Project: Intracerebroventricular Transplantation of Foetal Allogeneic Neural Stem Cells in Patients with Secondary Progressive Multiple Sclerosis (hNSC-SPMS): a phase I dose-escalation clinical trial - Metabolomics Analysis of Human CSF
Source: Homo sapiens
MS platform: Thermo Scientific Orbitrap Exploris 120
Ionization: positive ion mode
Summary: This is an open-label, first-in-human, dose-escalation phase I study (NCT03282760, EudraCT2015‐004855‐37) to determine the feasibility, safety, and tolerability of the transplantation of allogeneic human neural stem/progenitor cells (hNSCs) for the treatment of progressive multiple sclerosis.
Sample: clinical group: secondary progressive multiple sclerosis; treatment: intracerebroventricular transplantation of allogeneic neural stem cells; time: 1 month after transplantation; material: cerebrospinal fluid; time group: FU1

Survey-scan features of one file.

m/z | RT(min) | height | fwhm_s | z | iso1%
429.0887 | 3.00 | 3.4e5 | 1 | 1 | 27
447.0996 | 3.00 | 2.3e5 | 2 | 1 | 38
725.1229 | 3.00 | 1.5e5 | 2 | - | -
480.1573 | 3.00 | 2.1e5 | 14 | - | -
731.1305 | 3.00 | 1.7e5 | 1 | 1 | 55
726.1229 | 3.00 | 1.2e5 | 2 | 1 | 73
256.2635 | 3.01 | 8.7e4 | 1 | - | -
797.2041 | 3.01 | 5.6e4 | 5 | - | -
501.3765 | 3.01 | 3.7e5 | 4 | 1 | 31
496.4211 | 3.01 | 1.3e5 | 4 | 1 | 30
540.8897 | 3.02 | 2.8e5 | 7 | - | -
98.5122 | 3.02 | 1.8e5 | 20 | - | -
793.2277 | 3.02 | 6.7e4 | 2 | 1 | 67
110.0202 | 3.02 | 4.7e5 | 22 | - | -
797.1829 | 3.02 | 2.5e5 | 2 | 1 | 67
83.0605 | 3.02 | 2.5e5 | 1 | - | -
352.8977 | 3.02 | 1.3e5 | 9 | - | -
182.9851 | 3.02 | 1.0e5 | 7 | - | -
792.2275 | 3.02 | 8.2e4 | 3 | - | -
101.1075 | 3.02 | 5.2e4 | 14 | - | -
791.2491 | 3.02 | 3.8e4 | 5 | - | -
619.0986 | 3.02 | 3.9e5 | 2 | 1 | 47
608.8772 | 3.02 | 2.4e5 | 6 | - | -
452.3947 | 3.02 | 1.1e5 | 2 | 1 | 35
685.1874 | 3.02 | 1.1e5 | 4 | 1 | 67
567.8921 | 3.02 | 5.2e4 | 8 | - | -
482.1539 | 3.02 | 5.0e4 | 8 | - | -
505.0868 | 3.02 | 3.8e4 | 2 | - | -
702.2141 | 3.03 | 2.6e5 | 7 | 1 | 56
775.1568 | 3.03 | 1.6e5 | 3 | 1 | 72
245.2264 | 3.03 | 6.3e4 | 1 | - | -
184.9855 | 3.03 | 5.0e4 | 7 | - | -
408.3685 | 3.03 | 2.1e5 | 2 | 1 | 26
391.3420 | 3.03 | 4.6e4 | 1 | - | -
723.3609 | 3.04 | 5.3e4 | 2 | - | -
427.2206 | 3.04 | 4.8e4 | 22 | - | -
369.2976 | 3.04 | 6.6e5 | 2 | 1 | 22
455.3345 | 3.04 | 1.8e5 | 1 | 1 | 24
840.1579 | 3.04 | 1.5e5 | 4 | - | -
364.3422 | 3.04 | 8.9e4 | 2 | - | -
695.0968 | 3.04 | 7.9e4 | 4 | 1 | 54
788.6175 | 3.05 | 6.3e4 | 8 | - | -
325.2714 | 3.05 | 5.6e4 | 5 | - | -
651.1043 | 3.05 | 3.9e4 | 2 | - | -
114.0735 | 3.06 | 6.0e5 | 2 | 1 | 6
523.0976 | 3.06 | 5.9e5 | 2 | 1 | 44
725.0994 | 3.06 | 4.4e5 | 2 | 1 | 60
579.1059 | 3.06 | 1.9e5 | 2 | 1 | 42
639.1016 | 3.06 | 1.7e5 | 2 | 1 | 51
613.1479 | 3.06 | 1.5e5 | 1 | - | -
786.6013 | 3.06 | 1.3e5 | 18 | - | -
861.0737 | 3.06 | 1.1e5 | 2 | 1 | 60
563.0744 | 3.06 | 1.0e5 | 2 | 1 | 44
618.1535 | 3.06 | 9.4e4 | 2 | - | -
546.1138 | 3.06 | 8.7e4 | 1 | 1 | 34
475.0035 | 3.06 | 8.1e4 | 2 | 1 | 44
793.0863 | 3.06 | 6.7e4 | 2 | 1 | 58
619.1540 | 3.06 | 6.4e4 | 1 | 1 | 58
507.0661 | 3.06 | 6.2e4 | 2 | 1 | 42
567.0608 | 3.06 | 6.1e4 | 2 | 1 | 54
929.0613 | 3.06 | 5.8e4 | 2 | 1 | 63
375.0636 | 3.06 | 5.3e4 | 2 | 2 | 63
113.0711 | 3.06 | 4.4e5 | 5 | - | -
124.0871 | 3.06 | 3.9e5 | 1 | - | -
85.0762 | 3.06 | 3.5e5 | 4 | - | -
83.0605 | 3.06 | 3.4e5 | 2 | - | -
711.1281 | 3.06 | 2.9e5 | 1 | 1 | 54
845.1135 | 3.06 | 2.1e5 | 4 | 1 | 75
128.1184 | 3.06 | 1.2e5 | 4 | - | -
101.0711 | 3.06 | 7.9e4 | 2 | - | -
95.0605 | 3.06 | 4.6e4 | 3 | - | -
764.1599 | 3.06 | 1.5e5 | 2 | 1 | 59
706.1725 | 3.06 | 1.2e5 | 2 | - | -
573.1474 | 3.06 | 1.0e5 | 2 | 1 | 32
842.1562 | 3.06 | 9.3e4 | 4 | 1 | 60
163.0978 | 3.06 | 8.4e4 | 4 | - | -
97.0762 | 3.06 | 6.1e4 | 4 | - | -
769.1150 | 3.06 | 6.0e4 | 2 | 1 | 69
568.1918 | 3.06 | 5.0e4 | 2 | 1 | 45
729.1227 | 3.06 | 4.7e4 | 1 | - | -
841.1582 | 3.07 | 1.1e5 | 4 | - | -
728.1439 | 3.07 | 6.1e4 | 3 | - | -
803.1591 | 3.07 | 5.7e4 | 3 | 1 | 32
671.2210 | 3.07 | 5.2e4 | 1 | - | -
789.6207 | 3.07 | 3.8e4 | 4 | - | -
745.1544 | 3.07 | 3.3e5 | 3 | 1 | 64
794.2070 | 3.07 | 1.9e5 | 3 | 1 | 79
762.1809 | 3.07 | 8.3e4 | 3 | 1 | 74
797.2042 | 3.07 | 6.0e4 | 3 | - | -
672.2214 | 3.07 | 5.0e4 | 1 | - | -
166.0975 | 3.07 | 4.2e4 | 8 | - | -
671.1293 | 3.07 | 4.0e4 | 1 | - | -
665.1194 | 3.07 | 4.0e4 | 1 | - | -
87.0918 | 3.08 | 1.8e5 | 1 | - | -
835.1237 | 3.08 | 1.3e5 | 2 | 1 | 66
727.1435 | 3.08 | 7.9e4 | 3 | - | -
141.1023 | 3.08 | 6.7e4 | 12 | - | -
905.0800 | 3.08 | 5.1e4 | 2 | 1 | 71
112.0871 | 3.08 | 4.4e4 | 4 | - | -
799.1625 | 3.08 | 4.1e5 | 3 | 1 | 64
